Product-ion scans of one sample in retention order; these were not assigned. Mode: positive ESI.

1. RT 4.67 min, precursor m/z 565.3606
137.059; 18.4
157.099; 27.2
191.099; 17.5
194.127; 16.6
203.142; 18.9
225.104; 21.2
249.137; 19.4
266.017; 21.7
269.076; 24.4
283.092; 18.4
304.246; 18.4
305.173; 18.9
335.217; 16.6
347.199; 18.9
349.208; 23.0
357.172; 17.5
364.172; 27.2
367.156; 29.0
391.261; 17.5
399.210; 16.6
407.248; 19.4
420.512; 18.4
435.276; 25.3
441.686; 17.1
457.065; 18.4
495.588; 22.6
500.157; 21.7
508.323; 19.8
517.233; 24.4
526.107; 22.6
533.193; 20.7
544.360; 21.2
562.730; 24.0
563.278; 26.3
563.357; 100.0
565.367; 50.2

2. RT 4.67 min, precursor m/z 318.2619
85.081; 12.3
105.031; 24.6
119.060; 20.3
139.070; 20.3
149.062; 18.7
176.150; 15.5
191.097; 13.4
191.973; 20.3
199.173; 100.0
200.169; 23.5
202.085; 16.0
208.137; 18.7
218.053; 15.0
219.100; 27.3
220.094; 25.1
229.117; 25.7
238.042; 14.4
249.143; 16.0
267.164; 17.1
270.139; 21.4
276.060; 15.5
283.209; 20.3
297.133; 19.8
316.214; 11.2
316.245; 21.4
316.274; 24.6

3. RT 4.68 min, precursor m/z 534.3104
121.100; 58.9
137.064; 83.8
153.885; 79.4
154.097; 61.8
155.075; 64.7
168.808; 54.4
183.096; 61.8
189.137; 54.4
225.074; 54.4
237.081; 70.6
249.085; 55.9
261.141; 70.6
275.191; 73.6
295.143; 61.8
321.124; 82.4
323.103; 58.9
324.105; 64.7
333.169; 61.8
333.198; 69.1
341.195; 69.1
363.212; 76.5
367.137; 60.3
374.269; 72.1
377.247; 58.9
381.721; 78.0
393.267; 58.9
399.445; 69.1
407.258; 64.7
432.726; 75.0
472.196; 58.9
488.251; 72.1
495.069; 73.6
498.943; 60.3
515.287; 64.7
520.130; 79.4
531.307; 100.0

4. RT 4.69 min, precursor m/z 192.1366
105.072; 21.5
119.054; 73.8
126.098; 27.7
133.103; 3.6
152.041; 21.0
166.982; 16.4
176.089; 11.3
192.136; 100.0

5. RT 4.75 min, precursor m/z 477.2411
127.105; 43.8
132.054; 39.5
167.071; 39.5
187.100; 35.1
205.081; 43.8
209.151; 29.8
209.843; 30.7
215.065; 42.1
230.734; 47.4
239.133; 39.5
253.076; 41.2
254.100; 33.3
261.106; 98.2
267.086; 34.2
297.245; 55.3
319.197; 29.8
323.156; 37.7
337.100; 39.5
356.006; 29.8
367.132; 40.4
368.216; 48.2
378.190; 36.0
384.194; 32.4
392.738; 52.6
398.188; 36.8
419.227; 53.5
420.226; 34.2
421.279; 40.4
435.944; 33.3
452.730; 52.6
459.195; 37.7
460.244; 43.0
467.652; 34.2
471.192; 37.7
475.245; 53.5
475.272; 100.0

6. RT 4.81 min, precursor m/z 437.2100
78.077; 19.7
127.097; 22.0
135.076; 14.2
136.050; 13.4
141.087; 15.4
183.098; 20.9
199.089; 15.0
201.122; 15.7
209.108; 16.9
235.130; 16.9
248.801; 14.2
267.112; 15.4
267.174; 19.3
276.149; 19.7
277.159; 16.9
278.157; 19.3
281.106; 17.7
288.080; 14.6
295.919; 18.5
303.101; 14.6
305.125; 13.8
314.249; 22.8
337.162; 21.3
350.202; 14.2
385.155; 15.0
394.191; 23.6
415.308; 13.8
417.180; 15.0
417.258; 31.5
419.215; 20.5
419.261; 19.3
422.290; 16.9
430.187; 14.2
434.155; 16.9
435.272; 100.0
437.215; 68.9

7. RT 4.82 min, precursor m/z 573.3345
142.832; 48.4
199.094; 54.7
233.070; 59.4
241.020; 57.8
261.106; 60.9
277.056; 70.3
292.808; 78.1
299.146; 57.8
301.084; 92.2
302.163; 57.8
334.176; 57.8
337.115; 50.0
338.099; 48.4
338.212; 51.6
340.115; 70.3
343.116; 50.0
349.198; 89.1
353.180; 62.5
365.061; 90.6
365.138; 70.3
377.220; 71.9
385.108; 62.5
428.011; 50.0
457.222; 62.5
468.156; 65.6
500.286; 67.2
515.338; 51.6
519.297; 56.2
536.281; 57.8
545.168; 60.9
556.284; 85.9
558.338; 57.8
559.326; 62.5
566.913; 100.0
567.167; 82.8
571.270; 64.1

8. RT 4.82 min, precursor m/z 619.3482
153.089; 56.9
218.044; 66.6
256.033; 59.7
275.121; 66.6
294.165; 52.8
307.155; 69.4
315.071; 81.9
323.121; 66.6
338.106; 68.1
362.237; 56.9
384.171; 58.3
399.111; 76.4
400.141; 54.2
411.129; 59.7
415.256; 50.0
419.199; 52.8
420.970; 75.0
445.253; 63.9
467.184; 51.4
472.784; 63.9
508.354; 70.8
509.090; 54.2
515.144; 84.7
520.180; 55.5
551.170; 81.9
559.321; 100.0
565.206; 62.5
565.315; 54.2
579.999; 72.2
583.354; 50.0
596.236; 63.9
600.413; 59.7
616.299; 55.5
617.277; 50.0
617.335; 77.8
617.367; 50.0

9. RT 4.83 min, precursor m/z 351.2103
123.015; 45.6
130.053; 35.7
133.064; 29.7
150.067; 35.7
163.110; 50.5
167.100; 23.8
171.135; 45.6
173.172; 46.6
204.005; 39.6
207.093; 32.7
217.160; 31.7
232.066; 32.7
237.059; 33.7
237.250; 14.9
247.149; 30.7
251.123; 41.6
251.164; 30.7
251.205; 47.5
311.126; 40.6
316.128; 30.7
317.244; 37.6
331.206; 56.4
335.013; 28.7
337.721; 14.9
349.195; 100.0
349.267; 35.7

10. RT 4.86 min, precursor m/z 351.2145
125.098; 13.4
139.108; 13.7
177.160; 13.0
181.121; 11.8
183.106; 13.7
184.799; 8.7
189.041; 13.4
196.103; 13.4
201.158; 15.8
227.178; 14.0
236.202; 4.0
237.112; 13.4
251.142; 13.4
252.108; 16.8
287.009; 11.2
287.050; 9.6
288.211; 13.0
293.200; 17.4
303.888; 9.0
303.971; 5.0
311.284; 12.4
312.159; 7.5
317.176; 13.0
318.998; 5.3
333.208; 16.5
335.180; 13.7
348.962; 5.0
349.152; 17.7
349.195; 36.6
349.239; 22.4
351.210; 100.0

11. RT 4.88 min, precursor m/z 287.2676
101.946; 17.8
115.010; 17.8
199.060; 36.4
199.105; 22.5
201.051; 25.6
226.215; 58.2
227.127; 31.0
240.078; 29.5
246.946; 29.5
253.925; 23.3
270.252; 35.7
281.086; 28.7
287.267; 100.0

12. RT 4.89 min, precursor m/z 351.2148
92.055; 12.4
105.072; 11.5
123.079; 15.0
123.099; 6.1
125.096; 10.2
146.994; 15.6
147.081; 11.8
167.118; 12.1
179.110; 10.2
192.107; 9.9
195.059; 12.1
207.141; 12.1
236.098; 15.3
237.106; 10.2
246.202; 14.0
259.025; 8.0
263.106; 17.2
269.812; 15.0
309.206; 11.5
314.160; 9.2
339.128; 10.8
349.155; 12.7
349.200; 22.6
351.217; 100.0

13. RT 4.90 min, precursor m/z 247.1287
79.003; 18.7
81.945; 11.6
98.930; 15.0
109.150; 18.7
135.053; 13.1
137.129; 18.3
155.102; 15.0
160.154; 19.1
184.996; 13.9
198.028; 13.9
201.935; 13.5
202.025; 13.9
208.990; 16.9
217.121; 9.7
225.112; 19.8
229.083; 13.1
234.139; 15.4
235.130; 22.5
245.088; 7.5
245.112; 14.6
247.127; 100.0

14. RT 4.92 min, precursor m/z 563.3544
113.057; 44.5
119.090; 33.6
205.127; 33.6
221.116; 39.8
223.092; 39.1
233.083; 35.2
248.907; 35.9
249.155; 39.1
250.029; 33.6
263.161; 28.9
267.160; 30.5
277.132; 46.1
279.153; 39.8
281.142; 28.9
291.094; 28.1
317.162; 28.9
325.999; 26.6
331.148; 42.2
337.111; 35.2
359.220; 27.3
417.171; 32.8
427.277; 32.8
431.174; 28.1
445.265; 39.1
448.273; 32.8
449.145; 28.9
469.306; 28.9
477.225; 33.6
527.298; 28.1
544.400; 30.5
560.288; 32.0
561.252; 35.9
561.330; 32.0
561.343; 73.4
561.356; 85.2
563.352; 100.0

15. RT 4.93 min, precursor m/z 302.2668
97.103; 11.3
102.052; 10.4
122.061; 11.7
123.061; 6.1
125.134; 8.7
134.852; 8.4
136.070; 6.5
140.135; 10.0
151.059; 11.3
165.025; 8.2
183.174; 10.8
187.011; 8.7
205.121; 8.2
210.842; 8.7
236.236; 18.6
237.226; 9.3
248.239; 8.4
250.225; 6.9
254.243; 6.5
259.250; 8.9
264.225; 10.2
265.235; 9.7
266.247; 100.0
266.998; 10.6
267.250; 26.0
267.802; 5.6
267.854; 7.1
268.248; 6.1
268.979; 5.6
269.074; 6.1
271.092; 8.7
273.111; 8.2
284.256; 13.2
284.325; 7.4
285.232; 8.2
285.262; 5.2

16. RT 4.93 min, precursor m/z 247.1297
96.923; 21.7
124.969; 24.0
136.061; 8.1
173.091; 21.7
174.095; 20.8
188.065; 18.1
209.117; 10.9
245.091; 14.0
247.129; 100.0

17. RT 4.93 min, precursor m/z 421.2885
133.099; 14.7
163.069; 17.7
165.124; 19.8
173.138; 18.1
174.077; 15.9
179.038; 19.0
247.130; 19.4
265.112; 20.3
273.025; 18.1
273.111; 17.2
287.118; 9.9
295.200; 13.4
300.135; 16.4
312.156; 12.9
325.077; 18.1
333.234; 14.2
338.230; 19.8
351.171; 16.8
351.219; 18.1
353.685; 22.0
361.228; 19.0
364.704; 11.2
382.207; 11.6
384.253; 12.9
385.190; 19.4
385.229; 20.3
393.109; 14.2
401.233; 23.3
404.224; 16.4
418.775; 21.1
419.211; 20.7
419.236; 34.1
419.276; 29.7
421.288; 100.0

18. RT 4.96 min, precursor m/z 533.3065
107.079; 34.6
120.061; 29.3
122.069; 30.8
137.063; 41.4
171.098; 30.1
178.088; 29.3
194.118; 33.8
219.141; 30.1
261.111; 65.4
289.168; 34.6
293.173; 29.3
295.132; 30.8
309.174; 30.1
327.140; 39.1
337.188; 27.8
349.159; 36.8
349.200; 31.6
361.128; 28.6
363.158; 27.8
375.216; 28.6
379.135; 39.1
379.232; 27.8
401.229; 40.6
479.259; 30.8
483.131; 42.8
497.290; 31.6
501.279; 36.8
514.295; 33.1
515.211; 31.6
517.294; 30.1
525.308; 30.8
530.292; 40.6
531.195; 29.3
531.275; 50.4
531.316; 29.3
533.305; 100.0

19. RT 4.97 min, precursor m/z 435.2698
95.050; 13.4
95.088; 10.9
123.957; 9.2
157.054; 11.6
191.099; 9.4
193.113; 11.1
205.073; 10.2
207.055; 9.4
223.149; 10.6
230.097; 10.6
232.139; 10.2
238.973; 9.9
245.129; 11.6
253.821; 13.6
267.164; 9.4
277.139; 9.9
283.152; 10.4
291.165; 11.4
315.789; 12.9
340.144; 9.4
340.177; 9.9
353.259; 9.4
356.788; 9.9
375.120; 10.4
377.162; 10.6
377.227; 9.9
389.226; 9.7
401.241; 13.4
406.123; 17.1
415.206; 9.7
416.241; 12.6
417.269; 18.3
418.152; 10.6
425.658; 10.4
433.258; 64.6
435.271; 100.0

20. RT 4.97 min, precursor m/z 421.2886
119.088; 37.4
125.096; 39.4
146.914; 33.3
179.070; 49.5
196.932; 43.4
218.091; 57.6
247.115; 45.4
268.767; 27.3
311.162; 44.4
311.249; 43.4
318.902; 41.4
324.826; 34.3
349.215; 35.3
351.212; 24.2
363.143; 33.3
363.208; 34.3
374.962; 12.1
375.208; 36.4
378.891; 19.2
385.272; 22.2
386.230; 40.4
402.218; 22.2
415.470; 31.3
419.015; 19.2
419.230; 67.7
419.271; 100.0
421.291; 90.9

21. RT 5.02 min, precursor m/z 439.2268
146.085; 18.5
149.132; 14.0
169.087; 13.0
181.121; 17.5
192.889; 16.0
194.091; 15.0
215.062; 12.5
217.051; 21.0
237.152; 28.0
247.046; 15.0
251.111; 23.5
263.158; 14.5
263.807; 24.5
264.704; 13.0
267.118; 20.0
268.705; 23.0
279.240; 18.0
300.901; 18.5
319.197; 11.0
321.184; 14.0
325.206; 19.0
361.140; 17.0
387.204; 10.0
399.389; 12.5
399.886; 24.0
405.290; 17.0
406.292; 12.5
407.239; 30.5
419.285; 21.5
421.296; 18.0
423.239; 15.5
425.244; 11.0
436.098; 21.0
436.271; 36.0
437.251; 18.5
439.230; 100.0

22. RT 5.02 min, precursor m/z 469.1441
110.955; 32.8
123.043; 19.0
178.139; 23.4
185.113; 21.9
221.155; 24.8
223.131; 24.8
261.179; 28.5
279.057; 20.4
295.762; 27.0
297.122; 25.5
305.194; 20.4
337.115; 27.0
345.232; 8.0
363.208; 21.9
387.197; 27.7
405.226; 30.7
405.666; 4.4
411.169; 32.8
424.854; 16.1
431.307; 35.0
431.518; 8.8
431.853; 8.8
434.263; 32.8
436.273; 16.1
448.273; 26.3
451.224; 18.2
451.258; 28.5
465.228; 17.5
467.145; 39.4
467.309; 16.1
469.147; 100.0

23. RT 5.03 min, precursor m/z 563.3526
121.099; 24.6
167.108; 19.1
205.113; 18.6
219.103; 22.9
259.067; 19.5
261.101; 18.6
271.158; 20.3
279.194; 16.1
291.165; 21.6
305.131; 16.1
323.146; 21.6
324.116; 17.4
326.122; 18.2
331.159; 16.1
337.100; 17.4
341.217; 18.6
348.149; 21.2
349.260; 16.9
365.221; 35.2
371.164; 18.6
385.124; 16.1
391.182; 15.7
401.225; 20.8
476.253; 17.8
476.735; 22.9
506.319; 21.6
507.314; 16.5
509.342; 17.4
532.081; 18.6
539.642; 18.2
545.381; 20.3
548.318; 17.4
554.310; 18.2
561.294; 29.7
561.335; 63.6
563.353; 100.0

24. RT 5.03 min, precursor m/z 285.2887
91.966; 30.4
103.056; 20.3
103.072; 27.0
106.082; 33.1
111.080; 31.8
123.110; 20.3
131.001; 35.1
135.116; 31.1
171.138; 34.4
179.107; 12.8
197.877; 25.0
209.045; 31.1
227.139; 42.6
228.810; 41.9
237.084; 35.1
239.792; 16.9
240.233; 27.0
242.072; 8.8
242.103; 35.1
251.205; 23.6
257.069; 31.8
269.185; 26.3
275.174; 30.4
283.156; 23.6
285.288; 100.0

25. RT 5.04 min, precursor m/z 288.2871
83.998; 4.7
107.089; 4.7
123.048; 6.4
123.114; 6.5
151.009; 5.4
151.102; 4.9
169.115; 5.4
209.154; 7.2
222.115; 5.8
223.041; 5.8
223.116; 5.3
223.226; 5.3
226.946; 5.5
229.156; 6.1
235.105; 6.2
235.194; 4.9
241.239; 5.4
247.086; 5.7
248.226; 4.6
249.136; 6.5
251.198; 5.4
252.728; 5.0
253.168; 4.4
254.036; 7.8
254.250; 5.3
270.279; 5.5
271.137; 6.4
271.183; 11.7
271.219; 5.5
273.193; 7.5
283.326; 4.6
286.214; 5.4
286.251; 5.8
286.292; 10.3
288.289; 100.0

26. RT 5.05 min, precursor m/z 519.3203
85.094; 42.0
135.078; 48.2
135.115; 49.4
148.057; 54.3
153.103; 43.2
155.109; 53.1
178.056; 70.3
181.051; 49.4
182.990; 56.8
195.098; 49.4
201.022; 55.5
217.139; 42.0
265.183; 46.9
272.128; 46.9
300.228; 46.9
324.137; 44.5
359.240; 43.2
361.097; 46.9
362.263; 58.0
368.442; 45.7
370.094; 42.0
373.220; 43.2
380.213; 53.1
380.990; 44.5
385.092; 44.5
385.170; 50.6
406.183; 56.8
427.331; 45.7
443.272; 64.2
457.217; 46.9
479.123; 50.6
490.182; 49.4
501.323; 51.8
503.286; 44.5
516.079; 43.2
517.298; 100.0

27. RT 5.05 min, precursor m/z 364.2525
150.089; 44.9
152.048; 63.8
158.965; 39.1
164.907; 58.0
165.091; 63.8
194.090; 63.8
221.116; 44.9
240.121; 82.6
243.911; 52.2
250.111; 76.8
251.063; 63.8
253.060; 59.4
263.087; 58.0
267.151; 44.9
268.170; 76.8
282.128; 56.5
297.159; 60.9
308.153; 49.3
308.300; 39.1
317.102; 98.5
323.038; 49.3
323.263; 75.4
335.184; 62.3
344.703; 60.9
345.276; 71.0
347.217; 56.5
349.193; 100.0
362.104; 53.6
362.324; 24.6

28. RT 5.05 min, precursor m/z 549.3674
172.105; 26.3
184.101; 25.7
192.107; 23.7
207.141; 27.0
209.114; 25.7
235.066; 25.0
246.077; 27.6
267.121; 25.7
280.162; 23.7
295.101; 36.2
315.021; 32.2
325.120; 26.3
347.143; 29.6
355.124; 23.7
356.126; 23.7
359.152; 33.5
360.179; 38.8
368.197; 29.6
373.175; 27.6
377.269; 29.0
390.206; 31.6
414.132; 30.3
433.230; 26.3
444.715; 31.6
445.252; 23.7
479.265; 26.3
489.297; 30.3
491.104; 27.6
493.391; 23.7
502.135; 39.5
530.113; 26.3
530.269; 24.3
531.337; 54.0
538.712; 38.8
547.283; 48.7
547.350; 100.0

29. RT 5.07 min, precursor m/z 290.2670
76.022; 7.8
95.084; 7.2
97.066; 8.0
106.085; 8.9
116.909; 8.9
125.129; 7.6
135.057; 11.2
150.130; 8.0
158.073; 9.5
167.213; 11.2
174.160; 9.7
175.102; 7.8
178.094; 10.8
192.074; 9.9
195.095; 8.2
197.052; 10.8
215.146; 9.3
224.226; 8.0
225.829; 9.1
236.234; 8.6
237.222; 7.8
247.105; 10.5
250.127; 12.2
251.015; 9.1
252.228; 9.3
254.246; 27.0
255.265; 9.7
260.109; 7.6
262.187; 9.7
272.118; 11.6
272.257; 43.9
273.266; 18.2
274.274; 8.7
288.245; 7.6
288.289; 100.0
290.269; 84.4

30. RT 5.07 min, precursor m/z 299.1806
75.943; 3.5
119.082; 8.7
137.094; 8.2
157.064; 7.2
165.163; 8.2
191.143; 7.7
198.179; 11.2
225.112; 7.4
231.130; 15.1
233.120; 9.9
237.179; 6.9
240.227; 25.1
240.282; 14.4
241.230; 8.2
241.255; 8.2
242.112; 3.5
253.152; 2.5
255.991; 3.7
257.245; 10.4
260.992; 5.0
265.134; 4.7
266.255; 7.7
275.250; 9.4
284.251; 4.5
292.712; 5.0
295.203; 6.7
297.176; 9.4
297.248; 9.7
299.183; 100.0

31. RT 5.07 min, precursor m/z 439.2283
107.083; 25.6
120.085; 24.6
125.087; 20.7
143.082; 22.2
218.158; 24.6
227.132; 12.3
237.090; 20.2
246.258; 19.7
255.133; 22.2
261.108; 10.3
267.121; 16.7
267.160; 19.7
275.207; 26.6
279.120; 18.2
281.169; 18.7
283.151; 16.3
300.973; 12.8
303.080; 19.2
305.169; 18.7
321.169; 16.3
325.162; 23.6
335.217; 16.7
337.253; 26.1
377.683; 19.7
382.246; 16.3
388.474; 11.8
401.256; 15.3
404.236; 16.3
413.136; 23.2
414.221; 17.7
419.284; 15.3
424.180; 13.8
434.047; 15.3
436.273; 47.3
437.265; 23.6
439.228; 100.0

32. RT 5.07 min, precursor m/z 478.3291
123.074; 80.0
147.104; 76.4
183.081; 92.7
193.088; 54.6
195.123; 96.4
209.151; 100.0
220.067; 61.8
226.215; 80.0
249.048; 70.9
272.161; 65.4
280.058; 56.4
289.222; 61.8
299.101; 78.2
316.283; 87.2
317.284; 92.7
323.023; 69.1
339.123; 63.6
364.300; 58.2
369.129; 45.4
376.191; 50.9
378.233; 69.1
388.352; 76.4
391.299; 47.3
395.318; 63.6
401.216; 72.7
418.823; 52.7
424.295; 43.6
432.299; 54.6
457.000; 67.3
459.313; 58.2
464.867; 41.8
472.666; 54.6
475.297; 83.7
476.278; 50.9

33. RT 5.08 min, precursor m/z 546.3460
98.114; 71.4
143.108; 61.4
147.114; 81.4
194.090; 62.8
202.116; 64.3
208.108; 70.0
221.084; 52.8
224.101; 54.3
233.089; 64.3
279.127; 62.8
280.068; 52.8
305.166; 78.6
307.207; 74.3
321.880; 62.8
323.175; 67.1
347.064; 52.8
355.107; 100.0
375.173; 62.8
398.176; 57.1
401.224; 51.4
481.330; 54.3
489.323; 51.4
493.267; 62.8
503.250; 52.8
506.304; 61.4
506.340; 72.8
508.380; 74.3
509.318; 58.5
511.301; 58.5
529.196; 57.1
529.540; 74.3
543.268; 67.1
543.311; 51.4
543.402; 52.8
544.725; 57.1
544.799; 65.7

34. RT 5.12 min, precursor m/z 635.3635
132.035; 28.8
153.095; 21.8
206.154; 25.3
223.095; 23.5
227.126; 21.8
277.148; 21.2
279.160; 26.5
291.158; 25.3
293.172; 27.6
297.121; 35.3
305.211; 28.2
309.156; 21.2
312.272; 24.1
325.195; 22.9
327.172; 21.8
335.184; 22.9
343.167; 25.3
350.197; 28.8
367.201; 25.9
378.252; 24.1
415.198; 24.1
419.206; 21.8
423.017; 26.5
435.229; 41.2
435.420; 22.4
441.154; 23.5
469.340; 21.8
553.357; 25.3
557.729; 25.9
559.282; 26.5
572.158; 24.7
578.307; 51.2
618.320; 23.5
633.359; 100.0
633.403; 30.6
635.366; 34.7

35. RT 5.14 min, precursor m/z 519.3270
109.074; 47.8
115.038; 57.9
125.101; 56.5
144.026; 72.4
150.101; 50.7
176.078; 52.2
234.087; 89.8
239.166; 50.7
240.094; 47.8
281.099; 50.7
293.172; 52.2
294.213; 66.6
299.201; 57.9
317.162; 68.1
329.249; 47.8
347.295; 57.9
348.130; 59.4
350.291; 53.6
357.205; 62.3
361.181; 63.7
383.087; 62.3
385.236; 63.7
401.264; 57.9
435.209; 47.8
450.323; 73.9
455.699; 59.4
467.669; 46.4
481.151; 59.4
485.246; 47.8
487.155; 65.2
492.344; 47.8
499.302; 65.2
516.237; 55.0
516.307; 65.2
517.246; 55.0
517.315; 100.0

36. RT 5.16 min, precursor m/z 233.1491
74.916; 4.2
123.116; 16.5
187.978; 18.1
193.968; 19.4
193.988; 15.6
196.206; 19.4
205.161; 23.6
222.112; 24.0
233.149; 100.0

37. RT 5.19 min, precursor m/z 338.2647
147.910; 19.2
161.141; 32.1
183.136; 24.4
197.133; 28.9
215.056; 26.3
231.969; 7.7
236.013; 24.4
241.168; 24.4
257.145; 23.1
259.131; 18.6
279.110; 14.1
285.013; 18.6
289.077; 23.1
291.206; 10.3
298.674; 30.8
304.189; 19.2
305.204; 22.4
308.156; 32.7
323.260; 18.6
323.854; 15.4
331.698; 16.7
333.332; 7.7
336.187; 19.2
336.216; 26.3
336.241; 21.2
338.264; 100.0

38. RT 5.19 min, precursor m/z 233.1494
139.049; 35.4
144.997; 63.4
175.042; 63.4
191.168; 61.0
227.057; 69.5
231.088; 48.8
233.151; 100.0

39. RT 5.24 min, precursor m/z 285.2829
106.087; 76.9
121.102; 55.8
131.937; 98.1
181.124; 84.6
183.004; 69.2
206.995; 59.6
229.216; 94.2
241.821; 73.1
243.241; 96.1
250.118; 48.1
267.192; 100.0
283.154; 61.5

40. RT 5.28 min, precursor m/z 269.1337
85.906; 19.5
87.984; 7.3
95.082; 19.5
127.105; 12.7
139.108; 16.8
174.813; 13.6
177.897; 10.5
195.137; 23.2
218.090; 5.0
221.102; 25.9
229.219; 12.3
231.127; 21.4
247.211; 18.2
249.143; 18.2
254.249; 16.4
257.710; 5.5
258.881; 20.9
267.154; 36.4
269.134; 100.0

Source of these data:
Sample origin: Homo sapiens
MS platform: maXis
Preparation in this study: Moist swabs (50% ethanol), extracted in ethanol-water (1:1); reverse-phase C18 LC, ESI positive, Bruker maXis Impact MS/MS.
Clinical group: healthy
Extract: ethanol-water (1:1)
Method: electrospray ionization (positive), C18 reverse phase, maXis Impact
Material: skin swab
Study: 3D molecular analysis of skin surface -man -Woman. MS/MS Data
